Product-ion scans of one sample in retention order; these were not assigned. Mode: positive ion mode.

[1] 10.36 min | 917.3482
```
612.8846 | 100
917.3432 | 94
613.8917 | 70
611.8793 | 14
614.8950 | 9
```

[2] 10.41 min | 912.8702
```
894.8659 | 100
591.5350 | 62
895.7730 | 20
614.6229 | 17
613.5192 | 16
625.5195 | 15
264.2690 | 14
589.5178 | 7
603.5351 | 6
287.2376 | 6
599.5034 | 5
615.5323 | 5
601.5170 | 4
639.5321 | 4
612.6104 | 4
339.2901 | 3
627.5328 | 3
269.2268 | 3
327.2900 | 3
609.8647 | 3
608.8658 | 3
630.6215 | 3
```

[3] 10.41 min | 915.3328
```
915.3346 | 100
611.8791 | 39
610.8741 | 31
612.8862 | 26
613.8892 | 10
609.8674 | 4
896.8678 | 3
614.8954 | 1
```

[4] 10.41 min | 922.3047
```
922.3019 | 100
616.8997 | 4
617.9069 | 2
615.9019 | 2
614.8956 | 2
616.8781 | 1
612.8904 | 1
102.1277 | 1
615.9205 | 1
611.8871 | 1
625.5110 | 1
623.4935 | 1
610.9021 | 1
577.5255 | 1
```

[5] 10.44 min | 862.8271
```
563.5013 | 100
589.5172 | 85
577.5175 | 62
603.5336 | 56
575.5021 | 56
565.5180 | 53
591.5333 | 18
561.4879 | 10
845.7556 | 10
549.4883 | 4
265.2529 | 3
860.0298 | 3
263.2381 | 2
```

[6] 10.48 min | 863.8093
```
590.5201 | 100
564.5066 | 73
566.5223 | 50
578.5212 | 50
576.5040 | 48
589.5194 | 42
563.5035 | 39
565.5180 | 28
575.5025 | 27
604.5391 | 26
577.5189 | 24
606.5557 | 15
592.5388 | 15
562.4918 | 13
846.7618 | 9
603.5335 | 9
591.5358 | 7
605.5486 | 7
550.4927 | 5
552.5070 | 5
561.4812 | 5
618.5542 | 4
```

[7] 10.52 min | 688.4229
```
369.3520 | 100
503.3127 | 39
```

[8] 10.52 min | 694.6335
```
579.5335 | 100
371.3611 | 17
370.3551 | 13
372.3607 | 12
694.6406 | 8
373.3648 | 5
369.3525 | 4
677.5111 | 3
407.2577 | 3
```

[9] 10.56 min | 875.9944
```
602.5249 | 100
578.5240 | 76
576.5070 | 75
577.5168 | 71
575.5048 | 49
601.5203 | 37
603.5342 | 27
858.7668 | 14
604.5383 | 10
579.5385 | 7
859.7866 | 4
840.7590 | 3
263.2354 | 3
264.2409 | 2
265.2528 | 2
```

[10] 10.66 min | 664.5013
```
369.3523 | 100
629.5417 | 17
608.3965 | 10
496.2673 | 6
552.3326 | 5
161.1333 | 5
646.5336 | 3
175.1565 | 3
608.3821 | 3
135.1169 | 3
367.3340 | 2
```

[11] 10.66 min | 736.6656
```
736.6561 | 100
88.0773 | 24
88.1140 | 13
701.5673 | 8
431.2802 | 3
178.9977 | 2
369.3423 | 2
184.0711 | 2
611.2651 | 2
719.7466 | 1
683.5828 | 1
701.5964 | 1
579.5192 | 1
370.3510 | 1
70.0670 | 1
719.5865 | 1
368.1731 | 1
367.1664 | 1
194.9937 | 1
```

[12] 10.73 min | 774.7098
```
774.7103 | 100
100.1131 | 23
184.0716 | 11
369.3532 | 4
346.2076 | 3
345.2117 | 3
390.2759 | 2
370.3516 | 1
```

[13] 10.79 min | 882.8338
```
882.8333 | 100
608.5670 | 30
609.5696 | 25
579.5297 | 19
580.5316 | 15
581.5414 | 14
607.5654 | 14
552.5078 | 10
582.5418 | 10
553.5098 | 10
577.5203 | 9
605.5527 | 8
583.5508 | 8
551.5042 | 6
600.5087 | 3
626.5304 | 3
606.5464 | 2
578.5077 | 2
637.6179 | 2
599.5058 | 2
625.5079 | 1
```

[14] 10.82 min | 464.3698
```
74.0969 | 100
464.3650 | 55
447.1089 | 54
343.0154 | 40
431.0910 | 7
147.0684 | 4
```

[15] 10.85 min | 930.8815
```
631.5641 | 100
633.5821 | 64
601.5195 | 60
629.5485 | 56
603.5330 | 36
605.5491 | 21
913.8221 | 18
607.5642 | 14
657.5786 | 13
575.5031 | 6
659.5954 | 5
573.4877 | 5
635.5974 | 4
895.8102 | 3
339.2893 | 2
263.2376 | 2
912.9145 | 2
```

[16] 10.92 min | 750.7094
```
750.7115 | 100
100.1123 | 42
88.1135 | 15
370.3572 | 11
733.7219 | 10
369.3482 | 8
321.2123 | 5
715.5892 | 4
748.1655 | 3
83.0887 | 3
387.3034 | 2
361.2810 | 2
381.2332 | 2
609.5243 | 2
322.2094 | 2
390.2787 | 1
```

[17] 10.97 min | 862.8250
```
862.8175 | 100
589.5552 | 84
565.5530 | 65
563.5386 | 40
575.5032 | 14
845.7973 | 13
577.5202 | 9
561.5255 | 8
591.5709 | 7
603.5334 | 6
617.5862 | 3
```

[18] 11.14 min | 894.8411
```
894.8417 | 100
829.6633 | 29
859.7168 | 27
607.5668 | 27
649.5906 | 19
877.7188 | 14
579.5396 | 9
621.5671 | 9
577.3779 | 9
619.5983 | 7
594.5795 | 7
620.5920 | 6
623.4992 | 5
575.5016 | 5
593.5609 | 5
597.4785 | 5
809.6456 | 4
369.3545 | 4
597.5639 | 4
573.4919 | 4
595.5743 | 4
817.6277 | 4
```

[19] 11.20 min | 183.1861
```
183.1835 | 100
141.1044 | 30
99.0568 | 22
101.1078 | 15
164.9649 | 13
137.0946 | 12
141.9139 | 10
141.0674 | 10
141.0932 | 10
122.9439 | 8
59.0629 | 6
124.1267 | 5
84.0833 | 5
123.0511 | 4
137.1112 | 3
126.0969 | 3
124.0732 | 3
123.9663 | 3
99.0908 | 2
83.0845 | 2
126.0890 | 1
89.1152 | 1
```

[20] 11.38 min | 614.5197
```
614.5170 | 100
100.1132 | 24
563.3452 | 15
579.3790 | 14
281.0132 | 12
597.3862 | 7
295.0334 | 4
309.0442 | 4
549.3295 | 3
266.9999 | 3
597.4520 | 3
579.5367 | 2
252.9831 | 2
415.2561 | 2
309.0844 | 2
551.3074 | 2
533.2928 | 1
83.0873 | 1
341.3038 | 1
429.2289 | 1
369.3578 | 1
268.9771 | 1
```

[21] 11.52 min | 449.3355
```
449.3398 | 100
59.0634 | 51
366.2113 | 7
348.1983 | 7
88.1139 | 5
366.2438 | 5
367.1467 | 4
407.1856 | 4
320.1936 | 3
366.1717 | 2
365.1687 | 2
365.2199 | 2
361.0216 | 2
328.9628 | 2
322.1615 | 2
306.1516 | 2
300.9882 | 2
84.0870 | 2
414.2940 | 2
102.1266 | 2
226.0876 | 2
379.9154 | 2
```

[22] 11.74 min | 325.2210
```
88.1138 | 100
325.2249 | 73
264.9882 | 30
223.1076 | 27
238.1550 | 17
242.1891 | 16
181.0609 | 16
283.1798 | 15
127.0862 | 15
224.1764 | 11
84.0833 | 10
208.1713 | 9
222.9724 | 9
264.9602 | 8
266.1504 | 7
265.0377 | 6
102.1289 | 6
224.0940 | 5
224.1104 | 5
223.9825 | 4
198.1213 | 4
139.0160 | 4
```

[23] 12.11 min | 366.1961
```
279.0927 | 100
88.1131 | 32
366.2002 | 28
201.0469 | 13
296.9149 | 4
331.9532 | 4
263.0187 | 3
223.1067 | 3
```

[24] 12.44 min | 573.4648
```
573.4674 | 100
59.0632 | 21
513.1835 | 4
538.3307 | 2
453.1887 | 2
513.2379 | 1
490.2896 | 1
88.1143 | 1
```

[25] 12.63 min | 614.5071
```
614.5151 | 100
100.1130 | 23
579.3788 | 11
563.3428 | 9
281.0147 | 7
597.3900 | 5
597.4562 | 3
295.0308 | 3
549.3304 | 3
252.9814 | 2
266.9981 | 2
551.3159 | 2
309.0455 | 1
83.0878 | 1
579.5245 | 1
177.1127 | 1
579.5433 | 1
238.9678 | 1
224.9531 | 1
554.3243 | 1
555.1720 | 1
```

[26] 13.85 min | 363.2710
```
242.9473 | 100
302.9773 | 72
285.9484 | 70
280.2030 | 68
225.9220 | 56
186.9928 | 54
280.1643 | 39
258.9868 | 31
321.1971 | 31
242.9854 | 30
280.1308 | 30
204.0209 | 28
169.9658 | 26
198.8983 | 23
243.0123 | 22
149.0247 | 21
262.1553 | 20
303.0285 | 18
84.0822 | 17
303.0140 | 17
303.1440 | 17
346.0197 | 17
```

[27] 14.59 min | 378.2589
```
279.0930 | 100
378.2556 | 27
257.9692 | 16
100.1132 | 14
201.0449 | 12
256.9687 | 11
295.1756 | 8
297.0120 | 6
187.0285 | 6
343.2153 | 5
343.0850 | 5
318.0256 | 4
295.2190 | 4
284.9758 | 4
277.1785 | 4
275.9834 | 4
343.2463 | 4
325.2189 | 3
88.1135 | 3
181.9217 | 3
257.9265 | 3
295.9387 | 3
```

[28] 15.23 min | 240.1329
```
240.1353 | 100
127.0870 | 52
85.0407 | 24
180.9781 | 23
198.1216 | 5
198.0900 | 5
84.0825 | 4
179.9915 | 3
195.1226 | 3
198.1626 | 2
157.9764 | 2
155.1068 | 2
149.0259 | 2
139.0835 | 2
```

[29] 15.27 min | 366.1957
```
279.0929 | 100
366.1997 | 40
88.1133 | 32
201.0471 | 13
305.9028 | 5
223.1091 | 5
324.1938 | 5
263.0188 | 3
296.9130 | 3
331.9596 | 3
181.0617 | 3
```

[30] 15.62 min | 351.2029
```
351.2034 | 100
263.0539 | 32
268.9980 | 24
186.9953 | 20
333.9580 | 13
88.1138 | 12
309.1952 | 9
298.9156 | 9
104.9914 | 9
128.9529 | 8
205.0121 | 8
316.9263 | 8
197.1289 | 7
315.9293 | 7
268.1339 | 7
290.9448 | 6
274.9825 | 6
262.9321 | 6
256.9028 | 6
247.0437 | 5
309.1480 | 4
288.8936 | 4
```

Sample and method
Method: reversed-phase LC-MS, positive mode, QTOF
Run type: pooled QC
Study: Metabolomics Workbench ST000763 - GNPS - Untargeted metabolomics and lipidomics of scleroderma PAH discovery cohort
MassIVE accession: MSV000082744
